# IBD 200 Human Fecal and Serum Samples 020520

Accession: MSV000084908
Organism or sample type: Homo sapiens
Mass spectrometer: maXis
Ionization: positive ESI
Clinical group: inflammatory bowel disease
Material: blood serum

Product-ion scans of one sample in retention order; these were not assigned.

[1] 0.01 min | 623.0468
peak_list <- data.frame(mz = c(540.005, 477.989, 558.017, 393.971, 475.994, 455.984, 415.974, 413.976, 541.008, 331.954, 457.981, 478.987, 351.959, 291.940),
  intensity = c(100.0, 34.0, 29.0, 24.9, 21.6, 15.9, 12.4, 11.6, 11.5, 8.5, 6.5, 6.3, 6.1, 5.3))

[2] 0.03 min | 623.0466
peak_list <- data.frame(mz = c(540.006, 558.016, 477.990, 475.994, 455.986, 415.972, 393.970, 541.006, 413.976, 331.957, 351.960, 457.982, 289.944),
  intensity = c(100.0, 38.0, 37.8, 22.0, 21.9, 15.7, 13.2, 12.0, 10.8, 6.8, 6.3, 5.0, 5.0))

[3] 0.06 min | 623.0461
peak_list <- data.frame(mz = c(540.006, 558.016, 477.990, 475.993, 393.970, 455.986, 415.973, 413.974, 541.009, 351.960, 331.952, 457.980, 478.994),
  intensity = c(100.0, 36.4, 35.8, 18.9, 18.3, 15.4, 14.2, 12.0, 11.6, 10.7, 9.1, 6.0, 6.0))

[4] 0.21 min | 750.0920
peak_list <- data.frame(mz = c(226.951, 216.923, 352.896, 410.856, 158.964, 420.886, 412.853, 218.920, 342.866, 478.842, 344.865, 90.976, 546.831, 288.921),
  intensity = c(100.0, 71.8, 41.1, 26.9, 24.0, 21.4, 20.6, 19.8, 18.6, 12.9, 12.8, 10.2, 8.1, 7.2))

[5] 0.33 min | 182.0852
peak_list <- data.frame(mz = c(91.054, 95.049, 107.049, 119.049, 136.075, 77.038, 123.043, 92.057, 65.038, 118.065, 105.043, 108.053, 117.056, 94.041),
  intensity = c(100.0, 31.7, 30.1, 26.3, 12.1, 10.0, 8.4, 6.2, 5.8, 3.8, 3.7, 3.2, 3.0, 3.0))

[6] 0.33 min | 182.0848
peak_list <- data.frame(mz = c(91.054, 95.049, 107.049, 119.048, 65.039, 136.075, 77.038, 105.044, 118.065, 92.057, 123.042, 117.056, 120.053, 96.051),
  intensity = c(100.0, 27.2, 19.9, 15.7, 9.1, 6.8, 6.6, 5.8, 5.8, 5.6, 3.6, 3.1, 3.1, 2.7))

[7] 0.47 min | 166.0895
peak_list <- data.frame(mz = c(103.053, 120.080, 77.038, 91.054, 104.056, 79.054, 105.043, 93.070, 84.959, 119.072, 102.046, 118.065),
  intensity = c(100.0, 34.3, 26.5, 22.4, 9.9, 9.0, 7.1, 6.8, 5.5, 4.4, 4.1, 3.3))

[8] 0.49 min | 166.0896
peak_list <- data.frame(mz = c(103.054, 120.080, 77.038, 91.054, 105.045, 104.057, 79.054, 102.046, 93.069, 118.065, 95.049, 78.042, 119.073, 84.959),
  intensity = c(100.0, 36.7, 22.1, 20.9, 10.0, 9.9, 8.4, 6.1, 3.8, 3.8, 2.8, 2.8, 2.3, 2.3))

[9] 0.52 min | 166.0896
peak_list <- data.frame(mz = c(103.054, 120.080, 77.038, 91.054, 79.055, 105.044, 104.057, 102.045, 118.065, 93.069, 95.047, 84.959, 119.072, 78.042),
  intensity = c(100.0, 39.7, 35.8, 25.0, 10.7, 10.3, 8.2, 5.7, 5.6, 3.7, 3.6, 3.4, 2.9, 2.6))

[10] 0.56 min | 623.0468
peak_list <- data.frame(mz = c(540.005, 477.988, 558.017, 455.986, 475.994, 393.970, 415.972, 413.977, 541.008, 331.953, 351.959, 289.942, 457.983, 291.939),
  intensity = c(100.0, 35.7, 27.6, 19.0, 14.9, 14.7, 14.5, 11.9, 11.6, 9.1, 6.7, 6.2, 5.4, 5.1))

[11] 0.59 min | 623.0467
peak_list <- data.frame(mz = c(540.007, 477.989, 558.018, 475.993, 455.990, 393.970, 415.972, 413.975, 541.012, 351.960, 331.957, 289.941, 269.936, 559.021),
  intensity = c(100.0, 37.8, 27.1, 20.8, 16.1, 14.9, 12.9, 9.6, 8.8, 7.9, 7.9, 5.4, 5.0, 4.8))

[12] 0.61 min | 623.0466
peak_list <- data.frame(mz = c(540.006, 477.989, 558.016, 475.993, 393.970, 413.977, 455.987, 415.973, 541.010, 331.955, 457.985, 351.961, 289.943, 290.928),
  intensity = c(100.0, 39.8, 36.6, 20.4, 19.5, 15.3, 15.3, 11.2, 10.8, 7.8, 7.3, 6.3, 5.9, 5.2))

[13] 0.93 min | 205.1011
peak_list <- data.frame(mz = c(118.064, 143.072, 115.054, 117.058, 130.065, 91.054, 146.059, 142.064, 144.080, 132.080, 119.070, 116.059, 127.053, 170.060),
  intensity = c(100.0, 57.8, 55.8, 38.5, 30.8, 26.4, 26.1, 22.9, 18.9, 15.5, 6.6, 6.0, 5.0, 4.9))

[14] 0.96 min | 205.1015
peak_list <- data.frame(mz = c(118.064, 115.054, 143.072, 117.057, 130.064, 91.054, 144.079, 142.064, 132.081, 146.059, 116.059, 170.060, 119.068, 159.091),
  intensity = c(100.0, 56.1, 49.0, 31.6, 29.8, 27.6, 25.3, 23.6, 22.6, 19.8, 9.0, 8.0, 7.3, 7.1))

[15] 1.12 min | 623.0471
peak_list <- data.frame(mz = c(540.006, 558.016, 477.988, 475.993, 393.968, 455.986, 413.976, 415.973, 541.006, 331.954, 351.958, 457.984, 373.964, 269.936),
  intensity = c(100.0, 34.7, 33.5, 26.4, 23.8, 18.0, 15.6, 13.6, 9.8, 7.6, 7.3, 6.0, 5.1, 4.4))

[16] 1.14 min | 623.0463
peak_list <- data.frame(mz = c(540.007, 477.989, 558.018, 475.994, 393.970, 455.989, 413.976, 541.007, 331.951, 415.972, 289.942, 351.957, 478.985),
  intensity = c(100.0, 32.3, 28.2, 18.9, 15.5, 15.3, 10.2, 9.6, 8.3, 7.4, 7.2, 5.4, 4.7))

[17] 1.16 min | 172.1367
peak_list <- data.frame(mz = c(95.086, 91.054, 93.071, 67.054, 92.057, 77.038, 119.085, 81.070, 137.093, 109.100, 107.083, 136.113, 88.954, 84.960),
  intensity = c(100.0, 80.5, 54.5, 53.2, 20.8, 19.2, 17.2, 15.9, 15.4, 13.3, 8.9, 8.8, 8.0, 7.7))

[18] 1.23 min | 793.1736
peak_list <- data.frame(mz = c(172.132, 154.122, 173.136, 592.818, 474.422, 706.008, 175.033),
  intensity = c(100.0, 27.5, 10.5, 4.1, 3.8, 3.6, 3.5))

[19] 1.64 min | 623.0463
peak_list <- data.frame(mz = c(540.006, 477.989, 558.016, 455.986, 475.993, 393.970, 413.974, 415.970, 541.008, 331.954, 289.944, 351.957, 291.940, 416.961),
  intensity = c(100.0, 39.8, 38.4, 21.3, 19.4, 15.8, 12.1, 11.6, 10.5, 9.0, 6.0, 5.3, 5.2, 4.8))

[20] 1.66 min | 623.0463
peak_list <- data.frame(mz = c(540.006, 477.989, 558.015, 475.993, 393.969, 455.988, 415.974, 541.009, 413.978, 457.985, 289.945, 331.952, 478.985, 351.961),
  intensity = c(100.0, 33.8, 33.2, 18.0, 17.9, 15.8, 14.3, 14.1, 8.3, 6.7, 6.4, 6.1, 6.1, 5.9))

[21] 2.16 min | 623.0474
peak_list <- data.frame(mz = c(540.007, 558.016, 477.989, 393.972, 475.995, 455.986, 415.970, 331.953, 413.977, 541.009, 289.943, 269.938, 351.960, 457.985),
  intensity = c(100.0, 42.4, 40.2, 20.6, 20.3, 16.9, 14.6, 11.6, 10.6, 10.2, 7.4, 7.2, 6.6, 6.6))

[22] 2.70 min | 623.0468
peak_list <- data.frame(mz = c(540.005, 477.990, 558.018, 475.993, 393.970, 455.988, 413.977, 415.971, 541.008, 331.955, 351.960, 559.019),
  intensity = c(100.0, 31.6, 30.9, 19.9, 18.7, 17.2, 12.9, 12.8, 12.1, 8.7, 6.8, 5.4))

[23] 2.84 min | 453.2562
peak_list <- data.frame(mz = c(120.080, 233.165, 261.159, 445.255, 86.096, 446.252, 121.082, 234.168, 175.121, 157.134, 388.229, 443.223, 271.138, 257.160),
  intensity = c(100.0, 82.8, 31.0, 29.6, 21.5, 15.6, 9.9, 9.4, 9.3, 7.2, 6.6, 6.5, 6.0, 5.9))

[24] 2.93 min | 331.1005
peak_list <- data.frame(mz = c(270.076, 254.081, 210.093, 226.086, 268.096, 271.079, 267.084, 252.065, 256.095, 198.088, 255.084, 284.089, 242.082, 299.102),
  intensity = c(100.0, 38.7, 20.5, 20.5, 20.1, 14.8, 11.6, 11.2, 10.9, 10.6, 10.4, 9.2, 7.5, 6.4))

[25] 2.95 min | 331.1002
peak_list <- data.frame(mz = c(270.075, 254.081, 226.085, 268.097, 271.079, 198.092, 253.073, 242.081, 255.083, 208.074, 210.090, 227.089, 256.096, 236.072),
  intensity = c(100.0, 49.0, 33.9, 22.3, 15.2, 12.0, 10.3, 8.6, 8.6, 8.0, 7.6, 6.8, 6.6, 6.5))

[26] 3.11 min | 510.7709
peak_list <- data.frame(mz = c(235.108, 263.102, 445.251, 376.184, 236.110, 86.096, 120.080, 175.119, 185.128, 264.104, 446.255, 377.190, 447.222, 175.085),
  intensity = c(100.0, 65.5, 38.9, 20.1, 14.4, 11.4, 11.1, 10.9, 10.7, 10.7, 8.3, 5.3, 5.1, 5.0))

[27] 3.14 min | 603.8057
peak_list <- data.frame(mz = c(574.293, 445.252, 120.080, 302.098, 403.161, 284.087, 431.156, 575.297, 421.171, 544.241, 562.251, 449.165, 446.252, 534.256),
  intensity = c(100.0, 87.4, 59.7, 47.0, 46.4, 41.7, 40.2, 29.8, 28.0, 25.3, 24.4, 24.0, 19.9, 19.3))

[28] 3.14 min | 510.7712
peak_list <- data.frame(mz = c(235.107, 263.102, 445.249, 236.110, 86.097, 376.185, 264.105, 377.186, 237.113, 217.095, 175.117, 314.180, 388.230, 446.253),
  intensity = c(100.0, 56.9, 33.7, 19.1, 18.5, 13.0, 9.4, 8.6, 6.3, 6.2, 5.8, 5.8, 5.8, 5.8))

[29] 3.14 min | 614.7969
peak_list <- data.frame(mz = c(606.274, 605.763, 550.237, 175.117),
  intensity = c(100.0, 64.1, 60.8, 60.0))

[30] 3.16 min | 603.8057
peak_list <- data.frame(mz = c(574.294, 445.250, 302.099, 120.080, 403.161, 284.089, 431.153, 449.166, 544.240, 575.300, 421.170, 562.249, 432.154, 534.257),
  intensity = c(100.0, 75.3, 67.7, 60.9, 51.2, 45.8, 42.4, 32.8, 29.1, 24.1, 23.2, 22.9, 18.5, 18.4))
